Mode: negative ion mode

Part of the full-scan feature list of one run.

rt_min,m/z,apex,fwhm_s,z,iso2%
5.85,245.852,1.2e1,7,-,-
5.87,359.706,1.8e1,6,-,-
5.87,440.674,1.5e1,7,-,-
5.88,142.889,2.8e1,18,-,-
5.88,190.880,2.8e1,11,-,-
5.88,166.884,2.2e1,27,-,-
5.88,533.704,1.9e1,15,-,-
5.88,239.860,1.2e1,11,-,-
5.88,396.821,9.2e0,10,-,-
5.90,246.922,2.1e1,6,-,-
5.92,148.896,3.1e1,31,-,-
5.92,360.718,2.9e1,12,-,-
5.92,531.706,2.7e1,8,-,-
5.92,115.917,1.5e1,21,-,-
5.93,446.674,2.8e1,8,-,-
5.95,242.861,3.1e1,5,-,-
5.95,174.857,1.5e1,5,-,-
5.97,310.778,4.1e1,14,-,-
5.97,216.823,1.9e1,5,-,-
5.97,257.823,1.2e1,7,-,-
5.98,452.658,1.4e1,7,-,-
6.00,218.823,2.6e1,24,-,-
6.00,401.796,2.2e1,53,-,-
6.00,634.611,1.9e1,12,-,-
6.02,364.727,3.0e1,13,-,-
6.02,361.723,1.8e1,8,-,-
6.04,440.667,2.0e1,9,-,-
6.04,490.771,1.9e1,8,-,-
6.04,236.861,1.7e1,14,-,-
6.05,270.856,2.8e1,27,-,-
6.05,190.884,2.5e1,10,-,-
6.05,509.606,1.4e1,11,-,-
6.05,430.782,1.3e1,8,-,-
6.07,145.894,2.9e1,33,-,-
6.07,531.697,2.2e1,10,-,-
6.07,219.824,1.4e1,6,-,-
6.07,437.662,1.2e1,10,-,-
6.07,189.881,1.1e1,21,-,-
6.09,362.712,2.9e1,6,-,-
6.09,448.748,1.3e1,8,-,-
6.09,357.705,1.2e1,5,-,-
6.12,298.782,3.2e1,12,-,-
6.12,448.681,2.7e1,9,-,-
6.12,163.885,2.0e1,12,-,-
6.12,342.844,1.8e1,16,-,-
6.12,260.814,1.6e1,9,-,-
6.12,216.819,1.4e1,9,-,-
6.12,760.537,7.1e0,8,-,-
6.14,248.929,3.0e1,9,-,-
6.14,137.002,2.1e1,24,-,-
6.14,294.792,1.6e1,14,-,-
6.14,330.765,1.3e1,8,-,-
6.14,507.592,1.1e1,7,-,-
6.15,300.782,4.1e1,24,-,-
6.15,202.886,3.1e1,22,-,-
6.15,344.853,2.9e1,11,-,-
6.15,116.926,2.3e1,7,-,-
6.17,253.829,8.1e0,14,-,-
6.19,446.659,1.9e1,9,-,-
6.21,240.859,4.1e1,17,-,-
6.21,259.820,2.1e1,6,-,-
6.22,429.789,3.4e1,21,-,-
6.22,246.851,2.8e1,7,-,-
6.22,368.726,1.7e1,7,-,-
6.22,115.915,1.6e1,20,-,-
6.24,644.615,1.7e1,8,-,-
6.24,187.883,1.7e1,14,-,-
6.26,101.963,2.7e1,22,-,-
6.26,490.663,1.4e1,9,-,-
6.27,250.933,2.9e1,38,-,-
6.27,140.895,2.8e1,12,-,-
6.27,309.771,2.1e1,5,-,-
6.29,312.779,2.4e1,10,-,-
6.29,222.818,1.9e1,7,-,-
6.31,344.848,3.1e1,13,-,-
6.31,246.930,2.5e1,10,-,-
6.31,551.622,1.1e1,9,-,-
6.32,310.774,4.0e1,35,-,-
6.32,188.882,2.5e1,33,-,-
6.32,639.568,1.2e1,9,-,-
6.32,180.933,9.1e0,8,-,-
6.32,638.675,8.1e0,7,-,-
6.34,481.672,1.1e1,10,-,-
6.36,242.856,3.4e1,13,-,-
6.36,366.727,2.5e1,10,-,-
6.36,651.625,1.5e1,6,-,-
6.36,412.736,1.4e1,13,-,-
6.38,638.562,1.4e1,9,-,-
6.38,295.795,1.4e1,9,-,-
6.38,500.685,1.2e1,9,-,-
6.39,174.857,1.1e1,9,-,-
6.41,217.826,3.0e1,11,-,-
6.41,594.582,1.8e1,8,-,-
6.41,166.889,1.7e1,10,-,-
6.41,420.774,1.4e1,8,-,-
6.43,246.926,2.3e1,18,-,-
6.44,299.777,2.6e1,18,-,-
6.44,218.826,2.4e1,10,-,-
6.44,646.604,1.2e1,11,-,-
6.46,144.894,3.8e1,8,-,-
6.46,747.033,2.9e1,5,-,-
6.46,439.670,1.3e1,10,-,-
6.48,250.938,3.5e1,20,-,-
6.48,202.885,2.7e1,19,-,-
6.48,262.819,2.5e1,17,-,-
6.48,529.708,2.3e1,5,-,-
6.48,322.747,2.1e1,14,-,-
6.48,534.689,2.1e1,8,-,-
6.48,627.659,8.6e0,8,-,-
6.50,418.781,1.9e1,7,-,-
6.50,377.690,1.0e1,6,-,-
6.51,368.723,2.1e1,16,-,-
6.51,145.891,1.8e1,8,-,-
6.53,148.899,2.0e1,15,-,-
6.53,324.746,1.6e1,31,-,-
6.55,220.821,3.5e1,16,-,-
6.55,184.882,1.5e1,16,-,-
6.56,216.822,2.0e1,8,-,-
6.56,402.799,1.4e1,13,-,-
6.56,104.926,1.2e1,7,-,-
6.56,224.825,9.7e0,16,-,-
6.58,102.932,2.3e1,30,-,-
6.60,299.781,2.4e1,8,-,-
6.60,148.893,2.0e1,10,-,-
6.60,187.883,1.8e1,15,-,-
6.60,529.690,1.7e1,4,-,-
6.60,609.622,1.2e1,7,-,-
6.60,176.887,1.2e1,12,-,-
6.60,189.879,1.1e1,9,-,-
6.61,179.100,2.6e1,6,-,-
6.61,457.784,1.4e1,6,-,-
6.61,200.885,1.2e1,10,-,-
6.63,237.865,1.5e1,24,-,-
6.63,447.668,1.4e1,11,-,-
6.63,300.863,1.3e1,7,-,-
6.63,447.794,1.0e1,7,-,-
6.65,364.712,2.8e1,22,-,-
6.65,238.862,2.4e1,14,-,-
6.65,418.774,2.1e1,10,-,-
6.65,386.743,1.0e1,8,-,-
6.67,310.777,3.7e1,10,-,-
6.67,538.698,1.9e1,15,-,-
6.67,204.877,1.4e1,9,-,-
6.68,244.844,2.7e1,4,-,-
6.68,597.242,2.3e1,7,-,-
6.68,363.707,1.9e1,6,-,-
6.70,246.849,2.8e1,7,-,-
6.70,217.819,1.9e1,8,-,-
6.70,564.682,1.7e1,9,-,-
6.70,420.782,1.5e1,11,-,-
6.70,644.610,1.4e1,6,-,-
6.70,200.888,1.4e1,6,-,-
6.72,248.931,2.9e1,15,-,-
6.72,190.883,2.6e1,28,-,-
6.72,180.932,1.1e1,6,-,-
6.73,145.893,2.8e1,15,-,-
6.73,163.884,1.9e1,6,-,-
6.73,357.712,1.6e1,16,-,-
6.73,400.718,1.5e1,9,-,-
6.75,102.935,2.2e1,9,-,-
6.75,222.820,1.9e1,9,-,-
6.75,174.893,1.5e1,9,-,-
6.75,192.881,1.1e1,15,-,-
6.77,301.775,3.1e1,17,-,-
6.77,299.783,2.8e1,14,-,-
6.77,218.820,2.3e1,17,-,-
6.77,262.815,1.8e1,10,-,-
6.77,238.859,1.8e1,15,-,-
6.77,101.966,1.7e1,12,-,-
6.77,405.706,1.5e1,10,-,-
6.77,482.674,1.3e1,13,-,-
6.77,219.817,1.3e1,18,-,-
6.78,243.854,2.5e1,26,-,-
6.78,523.649,1.4e1,8,-,-
6.78,430.805,1.4e1,7,-,-
6.78,610.611,1.3e1,8,-,-
6.78,764.543,8.1e0,9,-,-
6.80,340.847,2.3e1,18,-,-
6.80,394.808,1.1e1,10,-,-
6.82,148.894,2.2e1,19,-,-
6.82,453.668,1.1e1,8,-,-
6.84,310.772,3.7e1,13,-,-
6.84,301.780,3.6e1,54,-,-
6.84,240.858,3.6e1,31,-,-
6.84,244.849,2.5e1,8,-,-
6.84,271.859,1.0e1,7,-,-
6.85,202.888,3.2e1,24,-,-
6.85,248.929,3.2e1,18,-,-
6.85,300.775,3.0e1,10,-,-
6.85,246.930,2.2e1,18,-,-
6.85,187.879,1.4e1,12,-,-
6.87,250.931,2.7e1,10,-,-
6.87,296.784,1.9e1,10,-,-
6.87,316.855,1.4e1,9,-,-
6.89,365.710,2.3e1,7,-,-
6.89,483.683,1.6e1,8,-,-
6.89,174.859,1.4e1,23,-,-
6.89,448.660,1.4e1,14,-,-
6.89,379.699,1.3e1,15,-,-
6.90,148.899,2.1e1,9,-,-
